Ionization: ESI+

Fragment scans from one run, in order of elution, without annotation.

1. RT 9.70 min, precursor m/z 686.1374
117.0873:10; 215.1433:12; 228.8198:10; 306.8828:12; 323.1570:12; 353.1598:13; 389.2542:14; 471.9375:11; 519.1065:12; 571.7603:14; 629.3819:14; 653.4588:12; 667.8021:13; 683.3563:14; 683.4030:14; 683.4904:12; 684.4452:25; 686.1307:100

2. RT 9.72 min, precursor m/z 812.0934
141.0975:37; 208.1357:37; 243.1810:60; 267.1801:43; 284.9062:40; 306.2021:40; 311.2962:34; 686.7927:33; 701.5225:38; 716.7446:40; 757.5199:33; 793.8751:34; 794.5554:72; 808.6323:43; 809.0272:59; 810.4686:35; 810.5678:43; 812.0859:100

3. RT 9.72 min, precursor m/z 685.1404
117.0910:52; 206.1215:48; 209.1110:45; 215.1490:46; 235.1588:51; 267.1807:57; 270.1355:43; 352.2324:58; 363.2371:57; 403.2483:63; 447.3137:48; 601.4228:57; 605.6956:54; 613.4118:46; 623.3292:43; 631.4504:49; 682.4789:100; 683.0171:58

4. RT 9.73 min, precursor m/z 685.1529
89.0612:68; 175.1317:100; 193.0434:76; 247.8321:85; 267.1711:80; 273.1970:95; 286.2007:68; 317.2871:73; 391.1647:73; 409.2622:80; 519.3157:83; 561.4144:85; 634.3970:85; 679.8054:80; 682.4670:83; 682.9707:98; 683.3422:76; 683.5065:95

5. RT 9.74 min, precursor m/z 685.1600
80.9467:30; 117.0894:37; 175.0850:36; 186.1252:100; 227.8177:31; 244.1628:32; 327.1735:32; 343.2571:32; 437.2912:31; 448.2900:31; 516.2139:33; 545.3799:36; 636.9481:32; 640.8224:35; 672.5155:34; 681.7175:41; 682.9774:83; 683.4777:56

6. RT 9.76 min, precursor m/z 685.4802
81.0297:59; 137.0319:36; 157.1174:52; 186.1263:36; 267.1707:41; 273.1845:59; 360.2437:38; 371.2382:42; 378.2523:38; 390.2445:36; 418.8098:46; 494.9909:36; 496.8286:76; 604.3945:46; 667.2222:40; 682.4708:100; 682.9863:79; 683.3574:47

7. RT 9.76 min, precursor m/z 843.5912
106.9586:12; 173.0748:21; 261.1425:19; 542.0303:17; 644.9536:14; 673.4752:12; 682.8022:21; 757.0226:13; 758.0248:18; 764.5857:14; 817.5295:14; 839.5406:24; 840.0646:15; 840.1058:29; 840.3481:20; 841.1030:17; 841.9794:15; 843.6022:100

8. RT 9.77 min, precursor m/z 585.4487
80.9488:12; 81.0323:4; 93.0326:6; 121.1011:4; 123.0760:7; 124.0857:6; 139.0786:6; 204.9980:4; 219.0544:6; 275.1263:6; 403.1329:4; 501.3560:5; 509.3896:4; 582.4082:9; 583.3170:12; 583.3724:6; 583.5021:13; 585.4487:100

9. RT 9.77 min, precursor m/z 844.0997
173.0768:42; 337.2249:46; 383.2584:48; 487.3279:41; 603.7324:45; 690.1052:44; 699.9766:39; 812.5811:49; 814.5838:100; 815.0576:52; 816.0671:48; 828.0775:42; 840.3353:85; 840.8135:69; 841.0679:68; 841.4795:48; 842.1173:73; 842.3989:44

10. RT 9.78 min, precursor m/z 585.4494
173.0790:2; 190.9032:2; 213.1028:2; 217.0797:2; 217.1176:2; 259.0078:2; 302.9321:2; 309.0774:2; 309.3297:4; 395.1721:3; 414.7881:3; 450.9288:2; 458.3217:2; 463.4280:2; 494.0354:3; 529.3814:4; 583.4951:3; 585.4474:100

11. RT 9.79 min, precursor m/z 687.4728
108.0876:6; 115.1124:4; 273.1898:8; 286.8562:4; 437.2860:4; 447.2917:4; 505.3361:5; 509.1873:4; 537.5186:4; 653.4547:4; 667.7849:4; 679.4474:4; 682.0659:5; 683.7546:4; 684.9381:6; 685.1609:4; 685.5469:7; 687.4737:100

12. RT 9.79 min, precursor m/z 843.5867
80.9474:10; 117.0901:9; 319.0694:7; 337.1676:7; 427.3190:7; 463.8453:7; 486.6521:7; 678.4508:7; 687.3945:8; 706.4311:7; 706.9299:8; 837.1204:7; 839.4252:8; 839.9037:7; 840.5685:9; 841.1026:12; 841.4710:7; 843.5913:100

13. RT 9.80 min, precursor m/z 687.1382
117.0900:3; 123.0854:2; 157.1039:3; 175.1296:2; 247.8279:2; 267.1741:3; 305.8770:5; 438.2889:2; 446.2784:2; 447.2671:2; 496.8269:3; 679.8012:2; 683.4663:2; 684.4589:2; 684.9563:3; 685.4557:11; 685.5640:5; 687.1370:100

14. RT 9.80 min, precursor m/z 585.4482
81.0321:3; 99.0780:4; 101.0645:3; 150.0806:3; 237.1107:3; 281.2979:3; 309.3191:3; 317.1173:3; 354.1934:3; 416.7794:3; 437.0202:4; 446.1793:3; 547.3602:3; 582.8986:4; 583.3087:4; 583.4230:4; 583.4989:3; 585.4485:100

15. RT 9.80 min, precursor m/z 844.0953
317.0005:6; 351.2647:5; 396.8919:5; 437.2787:5; 496.3232:6; 674.5577:5; 679.4564:4; 786.2885:5; 790.5506:6; 812.3301:5; 840.0679:6; 840.3356:12; 840.5730:10; 840.9660:7; 841.1251:7; 841.6017:11; 842.5707:9; 844.0909:100

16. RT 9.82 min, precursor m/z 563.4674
115.0539:20; 125.0621:13; 186.1232:15; 193.1225:17; 209.1192:55; 214.1786:13; 237.1085:29; 280.9950:13; 281.2962:100; 282.2803:67; 293.1758:26; 322.2285:12; 343.2445:16; 507.4113:25; 547.3790:15; 561.3963:19; 561.4930:15; 563.4727:30

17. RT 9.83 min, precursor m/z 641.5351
82.9271:9; 93.0306:7; 178.0779:7; 225.0921:7; 279.1485:8; 299.2334:8; 321.1696:7; 322.1317:7; 447.2597:7; 543.9830:9; 614.7546:9; 624.3486:6; 638.4492:15; 638.9510:7; 639.1317:9; 639.3472:8; 639.4008:7; 641.5341:100

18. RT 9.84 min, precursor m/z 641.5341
117.9494:5; 164.0014:6; 173.0804:8; 209.0783:4; 217.1035:5; 319.3119:6; 392.2520:5; 412.8993:6; 471.8958:5; 511.9901:5; 519.3211:5; 601.4866:5; 637.9706:6; 638.4412:14; 638.9459:9; 639.4443:8; 639.4838:7; 641.5363:100

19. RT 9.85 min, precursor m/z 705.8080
115.0653:21; 166.1303:21; 197.1115:16; 267.1747:16; 351.2189:17; 437.7836:25; 475.9698:15; 554.3621:15; 582.8959:22; 616.4672:16; 641.8721:19; 686.7909:27; 687.1434:15; 687.4600:20; 687.8016:15; 702.4932:15; 704.1635:26; 705.8093:100

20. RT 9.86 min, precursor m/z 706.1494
217.0793:24; 267.1715:30; 285.8513:31; 301.7031:25; 481.3188:26; 541.2457:21; 599.7217:27; 649.1186:23; 686.8248:28; 687.1358:30; 690.9683:25; 702.4750:38; 702.9827:36; 703.2209:36; 703.5005:42; 703.9663:21; 704.5019:38; 706.1478:100

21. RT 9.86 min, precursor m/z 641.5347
173.0792:5; 184.8903:4; 185.0414:4; 254.9928:3; 274.9769:4; 357.1134:4; 443.8879:4; 448.9814:5; 470.1484:4; 472.5047:6; 589.3825:5; 622.6167:6; 638.4712:4; 638.9446:11; 639.1003:4; 639.4568:10; 639.5152:7; 641.5343:100

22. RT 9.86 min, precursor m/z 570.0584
96.0859:13; 132.9869:14; 173.1539:13; 199.0443:15; 201.0899:16; 251.0900:13; 307.2688:19; 308.1501:12; 321.1148:12; 333.9809:15; 346.9669:12; 352.8030:15; 456.5253:13; 535.9175:15; 567.3781:14; 568.3024:14; 568.3902:14; 570.0545:100

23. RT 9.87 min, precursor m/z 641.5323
190.8964:6; 221.0797:5; 242.9646:4; 253.1372:6; 309.2166:4; 320.1385:5; 320.9300:4; 339.1485:4; 345.7599:4; 391.2822:4; 547.6703:5; 585.4395:6; 602.5981:4; 622.1567:4; 637.9896:7; 638.1156:5; 638.7753:5; 641.5318:100

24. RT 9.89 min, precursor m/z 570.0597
94.0776:7; 123.0407:7; 199.1666:8; 233.0616:7; 237.1230:7; 243.1762:7; 267.0632:8; 292.0115:7; 305.1424:7; 363.1740:6; 377.2184:7; 448.9996:7; 455.3078:9; 524.0121:8; 546.2424:9; 551.8647:8; 567.3918:11; 570.0568:100

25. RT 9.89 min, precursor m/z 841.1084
137.1050:40; 139.0767:46; 173.0807:71; 253.1214:46; 273.2056:46; 335.1670:42; 570.7137:43; 597.4797:49; 691.4706:47; 724.4652:47; 795.5526:46; 795.7871:51; 821.4575:44; 835.6010:43; 837.0417:44; 837.5897:100; 837.8969:43; 839.5649:94

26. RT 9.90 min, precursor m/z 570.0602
115.1086:9; 162.1188:8; 181.0519:8; 207.0192:9; 210.1168:10; 253.0475:8; 263.1587:11; 289.1482:11; 345.1604:11; 404.9994:10; 435.0241:8; 465.9684:9; 503.1019:8; 523.1090:8; 533.4213:8; 537.9288:12; 567.2385:10; 570.0530:100

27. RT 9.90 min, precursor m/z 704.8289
115.0738:76; 174.0660:67; 193.1230:74; 201.1145:67; 203.0578:67; 343.2277:80; 343.8952:78; 449.1016:72; 552.3575:74; 554.8788:70; 589.4824:67; 628.7585:87; 652.9714:70; 661.4477:70; 700.9456:76; 701.2201:80; 702.9994:65; 704.8340:100

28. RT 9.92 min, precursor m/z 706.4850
81.0331:5; 157.1200:6; 213.7867:4; 286.1821:4; 377.2106:4; 387.2255:4; 389.7767:4; 447.2924:5; 451.2828:4; 458.3055:4; 517.3586:4; 637.1319:4; 694.6461:4; 703.8104:7; 704.7046:4; 704.7559:4; 704.8196:7; 706.4850:100

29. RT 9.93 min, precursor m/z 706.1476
173.0821:4; 233.1722:4; 247.1595:7; 247.8279:4; 285.8541:4; 431.0001:4; 553.8959:4; 619.1027:6; 687.1409:4; 702.7377:4; 702.9724:11; 703.0143:5; 703.4111:4; 703.4818:8; 703.9674:4; 704.1562:7; 704.4968:12; 706.1475:100

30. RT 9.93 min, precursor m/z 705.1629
81.0300:87; 115.0683:60; 132.9861:58; 191.0023:58; 204.1511:49; 217.1029:56; 267.8485:55; 325.2090:47; 358.1749:47; 466.3481:56; 595.5369:51; 601.0195:62; 654.3538:64; 691.3373:96; 701.5533:60; 702.9783:100; 703.2387:58; 703.4851:73

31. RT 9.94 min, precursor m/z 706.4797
185.1146:3; 186.1273:3; 233.1784:2; 247.8388:3; 248.1642:2; 302.2074:2; 402.7325:3; 402.9435:2; 503.3310:3; 537.0081:2; 540.9908:2; 698.4884:4; 703.1354:3; 703.3987:2; 703.5032:6; 704.4887:3; 704.8364:7; 706.4830:100

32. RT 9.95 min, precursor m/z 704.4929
132.9913:65; 175.1344:69; 186.1197:54; 217.1041:58; 241.1403:54; 267.1794:65; 283.1524:54; 379.7449:56; 496.3274:62; 505.3076:56; 515.0059:62; 561.3560:100; 604.9560:75; 624.1182:94; 677.5606:60; 681.1897:62; 701.1097:58; 704.4841:67

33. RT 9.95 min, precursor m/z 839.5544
173.0782:34; 234.8446:24; 293.1364:19; 309.2789:39; 346.0865:23; 363.7935:21; 440.9950:21; 496.2368:21; 508.1398:27; 511.0971:21; 577.2819:19; 761.0207:20; 835.5984:33; 836.5233:23; 837.1998:22; 837.2488:54; 837.5756:23; 839.5571:100

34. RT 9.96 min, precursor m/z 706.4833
101.0979:3; 214.1455:3; 247.8332:2; 248.1630:2; 273.1857:3; 303.2503:2; 329.2088:2; 364.2431:5; 380.8846:2; 663.4816:2; 685.1055:3; 691.3675:3; 698.8196:3; 699.2745:2; 703.9984:3; 704.1849:3; 704.5170:3; 706.4805:100

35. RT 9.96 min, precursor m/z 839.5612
101.0982:54; 118.0975:55; 168.9665:43; 173.1514:100; 191.0182:38; 217.1068:43; 325.2163:43; 378.7514:49; 585.3958:46; 736.7704:42; 760.5041:46; 761.0359:40; 815.3416:43; 822.9058:40; 837.0858:45; 837.2283:77; 837.5856:42; 837.6515:48

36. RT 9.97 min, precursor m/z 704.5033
81.0242:59; 155.0682:52; 207.0828:48; 292.3008:61; 321.1919:55; 322.2084:100; 325.2004:50; 376.8328:55; 385.1643:48; 431.2896:80; 447.2872:75; 459.2203:45; 536.8447:62; 541.3889:54; 679.4655:55; 701.1277:62; 701.3560:54; 702.5095:52

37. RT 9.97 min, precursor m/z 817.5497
117.0912:11; 133.0866:9; 171.1001:8; 197.1225:9; 247.8382:9; 286.8617:8; 325.0899:7; 483.2190:7; 705.4661:8; 733.5056:8; 735.5392:7; 739.4868:8; 774.6097:7; 814.0452:11; 814.2399:7; 815.0503:14; 815.5281:7; 817.5446:100

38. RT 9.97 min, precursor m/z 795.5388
142.0979:8; 181.0445:8; 213.9808:8; 302.9640:7; 346.1741:7; 430.7925:8; 509.2262:7; 540.3808:8; 713.0027:8; 731.5461:10; 754.8981:9; 774.7634:9; 791.5278:10; 791.7522:8; 792.5067:10; 793.3265:8; 793.5638:13; 795.5313:100

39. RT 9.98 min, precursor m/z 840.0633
173.0635:21; 235.1598:20; 538.7785:19; 669.3754:20; 679.0824:19; 702.7574:22; 720.6494:23; 754.5499:25; 758.4184:25; 760.5555:24; 761.5176:21; 774.5449:30; 785.4962:28; 796.2935:20; 835.7108:28; 836.5557:19; 837.5728:31; 840.0635:100

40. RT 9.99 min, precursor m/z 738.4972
106.9498:13; 160.8087:13; 224.1340:14; 283.2604:14; 284.8705:17; 291.7575:22; 306.8772:17; 309.2804:16; 325.2086:18; 344.9004:21; 496.8325:19; 678.9698:17; 713.8459:16; 735.1068:17; 735.3048:30; 736.2382:16; 736.8508:17; 738.5023:100

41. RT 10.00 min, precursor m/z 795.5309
137.0567:12; 145.0962:16; 231.0606:12; 282.1076:16; 309.2658:13; 310.3098:13; 486.8229:16; 644.3972:15; 758.5253:15; 760.5248:13; 763.5201:13; 780.8378:17; 783.2039:19; 791.5483:21; 792.0482:15; 793.0660:22; 793.5585:47; 795.5347:100

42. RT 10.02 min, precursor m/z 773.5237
111.0936:11; 116.0761:13; 172.1066:12; 206.1334:13; 221.1163:20; 309.2787:14; 329.1527:11; 415.2140:12; 499.1812:13; 525.8429:11; 732.0526:11; 738.4835:17; 760.1954:11; 769.1829:12; 769.4849:13; 769.7285:12; 770.0207:11; 773.5226:100

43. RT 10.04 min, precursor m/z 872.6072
214.1263:7; 214.1559:7; 215.1230:7; 309.2677:8; 685.4410:7; 687.4388:7; 744.9738:8; 813.6472:8; 829.8130:7; 839.5555:7; 865.6993:8; 868.5698:18; 868.9288:7; 869.2863:11; 869.6069:24; 869.8632:12; 870.0540:12; 872.6154:100

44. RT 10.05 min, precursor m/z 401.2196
107.9644:7; 117.9570:8; 148.9592:10; 159.9802:8; 187.0226:12; 193.1526:8; 225.8977:10; 242.9210:8; 248.0672:10; 265.0543:10; 296.9424:11; 324.6508:10; 338.9938:11; 352.6760:33; 373.9614:7; 377.0171:9; 389.7057:9; 399.3131:100

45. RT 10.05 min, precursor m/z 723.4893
307.1054:2; 383.1416:4; 439.2053:3; 440.2147:2; 495.2638:12; 551.3275:6; 552.3294:3; 607.3904:5; 608.3962:4; 663.4540:11; 664.4639:5; 685.4340:100; 686.4388:32; 687.4482:7

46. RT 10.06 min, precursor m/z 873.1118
217.1026:24; 369.1932:5; 533.0331:3; 533.3935:3; 592.3989:3; 685.4157:5; 686.4325:4; 777.8663:3; 792.6009:3; 869.5535:6; 869.8018:5; 870.0431:5; 870.1425:7; 870.6648:4; 871.1261:6; 871.3812:3; 871.6057:5; 873.1149:100

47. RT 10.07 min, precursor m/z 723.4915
251.0519:3; 327.0741:3; 439.2068:7; 495.2680:8; 551.3246:5; 552.3267:5; 607.3828:5; 608.3920:3; 663.4475:14; 664.4620:9; 665.4783:3; 685.4372:100; 686.4409:29; 687.4492:5; 688.4324:2

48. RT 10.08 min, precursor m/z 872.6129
192.9858:4; 243.1837:4; 705.5014:5; 739.4965:4; 787.5874:4; 795.5455:4; 854.0549:4; 868.5609:4; 869.0587:5; 869.1116:9; 869.3554:10; 869.5839:6; 869.7150:8; 869.8672:6; 870.1329:5; 870.6144:7; 871.1045:5; 872.6161:100

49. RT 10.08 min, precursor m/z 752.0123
150.0963:7; 171.1365:7; 257.0227:8; 275.0530:7; 447.2722:8; 573.4080:8; 686.4310:11; 716.4807:8; 725.4896:7; 737.1463:9; 748.4463:8; 748.4931:12; 749.5090:35; 749.5766:8; 749.8427:20; 750.1785:34; 750.4711:8; 752.0071:100

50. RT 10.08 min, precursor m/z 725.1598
327.0804:3; 439.2014:5; 495.2589:7; 551.3386:3; 607.4004:3; 608.4005:2; 663.4549:8; 664.4602:3; 685.4341:100; 686.4397:41; 687.4452:8; 688.4420:2; 694.4835:2; 706.4828:4; 725.1657:6

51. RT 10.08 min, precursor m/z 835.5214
173.0793:100; 174.0807:8; 177.1180:6; 272.2002:6; 397.1536:6; 400.2443:6; 429.9598:5; 480.3720:6; 498.3399:5; 625.9844:5; 685.4344:7; 707.4849:6; 750.7615:5; 751.5168:19; 756.0147:7; 832.5206:7; 832.5734:6; 833.5316:6

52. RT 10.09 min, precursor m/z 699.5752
186.1269:4; 244.1636:3; 248.1794:3; 311.2485:3; 322.1987:3; 371.2378:3; 389.2637:4; 391.2783:3; 496.3192:4; 606.0737:3; 641.4078:4; 670.4670:5; 696.0235:4; 696.4821:4; 696.7962:5; 697.4561:5; 697.4903:5; 699.5764:100

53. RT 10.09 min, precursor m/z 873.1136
214.1095:4; 217.1053:28; 309.2770:4; 387.2939:4; 445.3016:5; 788.5009:4; 842.1107:4; 858.5075:4; 869.3478:11; 869.6368:5; 870.0795:5; 870.1324:5; 870.5266:5; 870.6614:5; 870.7041:4; 870.9345:6; 871.5645:5; 873.1118:100

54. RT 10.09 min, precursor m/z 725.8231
439.2035:7; 495.2649:6; 496.2743:2; 551.3242:3; 552.3322:3; 607.3934:4; 663.4547:9; 664.4575:4; 665.4600:3; 685.4359:100; 686.4406:49; 687.4459:14; 688.4439:5; 723.2979:2; 723.4996:2; 724.2509:8

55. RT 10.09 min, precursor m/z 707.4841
117.0898:9; 206.1552:9; 250.9732:10; 309.2782:11; 387.2507:9; 439.1895:11; 491.2867:10; 495.2652:13; 503.3228:10; 551.3118:10; 578.9471:10; 607.3881:14; 664.5193:11; 704.1564:10; 704.5659:11; 705.7695:15; 705.8145:11; 707.4826:100

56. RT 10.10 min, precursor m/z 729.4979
415.9517:2; 685.4360:100; 686.4368:50; 687.4451:16; 725.4958:6; 725.8249:13; 726.1677:8; 726.5021:3; 729.4904:8

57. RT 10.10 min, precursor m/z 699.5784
133.0902:3; 157.1013:3; 175.1330:4; 244.1666:4; 247.8301:2; 302.7044:4; 360.2503:4; 400.4430:2; 429.2893:4; 525.3443:2; 554.3727:3; 670.4613:3; 696.0123:2; 696.4706:10; 697.4833:5; 697.9724:3; 698.0080:4; 699.5732:100

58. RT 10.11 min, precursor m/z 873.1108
191.9018:3; 217.1063:12; 257.0166:3; 307.1906:4; 485.3526:3; 573.1330:3; 726.9871:3; 788.5295:3; 844.5213:3; 867.5522:3; 869.5958:8; 869.7836:3; 870.0725:4; 870.1366:4; 870.6309:6; 871.1317:5; 871.5981:6; 873.1118:100

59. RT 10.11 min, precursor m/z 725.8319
439.2111:3; 495.2611:6; 551.3367:3; 607.3905:3; 608.4100:4; 663.4527:8; 664.4556:10; 685.4360:100; 686.4401:48; 687.4394:12; 688.4467:3; 723.2941:3; 723.4944:2; 723.9918:3; 724.2480:4; 725.8293:14

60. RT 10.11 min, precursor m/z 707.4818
87.0492:9; 145.1053:9; 203.0536:11; 233.1694:9; 267.1780:9; 400.2449:8; 467.7903:9; 495.2638:9; 496.2678:10; 561.3761:15; 607.3875:12; 663.4515:12; 672.9705:9; 700.1895:9; 704.8345:10; 705.4882:26; 705.8128:25; 707.4791:100

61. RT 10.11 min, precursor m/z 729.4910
685.4348:100; 686.4412:56; 687.4415:19; 725.4857:4; 725.8268:12; 726.1588:12; 726.4897:3; 726.8283:4; 727.4722:3; 729.4965:19

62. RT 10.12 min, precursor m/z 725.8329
383.1389:4; 495.2660:6; 496.2758:2; 551.3269:3; 552.3371:2; 607.3852:4; 663.4528:10; 664.4537:6; 685.4357:100; 686.4384:42; 687.4401:14; 723.0423:2; 723.2977:3; 723.9927:4; 724.2447:5; 725.8315:15

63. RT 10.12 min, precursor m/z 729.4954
157.1176:2; 289.7050:3; 508.3383:2; 685.4341:100; 686.4396:70; 687.4361:12; 688.4457:3; 706.4764:3; 706.8220:2; 725.4981:13; 725.8333:17; 726.1677:17; 726.4949:12; 726.8306:6; 729.4957:20

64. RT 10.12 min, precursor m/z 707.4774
244.1766:13; 256.0950:13; 257.1641:13; 302.2211:17; 372.2371:11; 431.0856:15; 438.7443:12; 495.2633:24; 496.8240:13; 552.3361:11; 603.4175:13; 662.3683:13; 675.4960:12; 685.2906:17; 698.8259:13; 705.4953:28; 705.9328:16; 707.4845:100

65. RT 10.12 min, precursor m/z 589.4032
107.9671:9; 165.0227:10; 175.9944:11; 233.0319:9; 279.0328:8; 282.2932:13; 308.0170:9; 395.7544:9; 399.9585:9; 422.1989:9; 536.4220:11; 568.3528:12; 586.0576:16; 586.9272:9; 587.1435:9; 587.4254:16; 587.5511:32; 589.4094:100

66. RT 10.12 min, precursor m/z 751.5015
87.0557:42; 209.0772:11; 307.1080:11; 553.3660:11; 602.9145:9; 668.9603:10; 671.4625:11; 672.4587:16; 691.9213:10; 694.4879:11; 706.1628:14; 715.7059:13; 722.2989:10; 725.8331:27; 747.5361:15; 749.5047:23; 749.8284:49; 751.5125:100

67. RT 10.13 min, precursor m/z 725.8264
101.1013:3; 495.2664:9; 552.3433:3; 608.4147:3; 663.4513:12; 664.4482:5; 665.4510:3; 670.4671:2; 685.3559:3; 685.4354:100; 686.4378:37; 687.4433:11; 723.1597:2; 723.4869:2; 723.9161:4; 723.9974:4; 724.2493:9; 725.8264:33

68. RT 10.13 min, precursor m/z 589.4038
115.1098:9; 181.0820:7; 187.0192:8; 193.0747:7; 275.1103:7; 301.2227:7; 306.1373:11; 310.3266:8; 388.3929:6; 411.3471:8; 417.7876:8; 429.2820:8; 475.9911:7; 534.3891:9; 586.0541:14; 586.4634:6; 587.5499:21; 589.4053:100

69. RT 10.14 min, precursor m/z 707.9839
117.0923:5; 137.0657:4; 157.1149:5; 190.9067:4; 215.1394:4; 236.0435:4; 495.2753:4; 496.8144:4; 650.7139:5; 663.4794:5; 679.4981:4; 699.8157:4; 705.1745:4; 705.4607:12; 705.6072:6; 705.8775:7; 706.1451:100; 707.9847:37

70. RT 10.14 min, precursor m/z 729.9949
87.0462:5; 287.9554:4; 324.9050:4; 551.3716:4; 590.0571:4; 632.6995:6; 658.9059:5; 685.4363:100; 686.4391:98; 687.4514:17; 706.1505:7; 706.4866:8; 706.8184:5; 726.1625:32; 726.4539:5; 726.4982:19; 726.8306:5; 729.9990:29

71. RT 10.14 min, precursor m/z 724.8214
301.2011:3; 383.1405:3; 551.3260:7; 552.3293:4; 607.3947:3; 663.4481:12; 664.4561:5; 685.4388:100; 685.5056:7; 686.4389:53; 687.4483:8; 688.4470:3; 706.4786:5; 707.3676:3; 721.5051:5; 722.4459:3; 723.3019:10; 724.8308:8

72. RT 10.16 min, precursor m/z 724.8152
177.1239:6; 209.0714:6; 217.1072:7; 439.2161:7; 495.2477:7; 552.3413:9; 645.9406:7; 663.4456:6; 664.4530:6; 671.4579:6; 677.5706:6; 685.4365:100; 686.4373:41; 687.4609:11; 706.4807:6; 720.8246:8; 722.0084:7; 724.8230:27

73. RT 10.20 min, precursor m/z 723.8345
331.2071:10; 409.7749:9; 418.7992:8; 539.3268:9; 545.3527:9; 623.4418:8; 685.4406:100; 686.4387:28; 687.9426:8; 716.4638:8; 720.5254:9; 720.8248:13; 720.9358:9; 720.9878:8; 721.4568:9; 721.5032:10; 721.6015:8; 722.1783:11

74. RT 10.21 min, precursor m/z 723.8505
87.0462:17; 215.0896:16; 247.8284:18; 248.8324:14; 273.1776:18; 313.1902:17; 371.2522:15; 467.3137:24; 551.7083:16; 563.3722:13; 607.3817:13; 621.3890:16; 627.2739:16; 679.4540:19; 685.4335:100; 703.3275:15; 720.8406:22; 723.8470:18
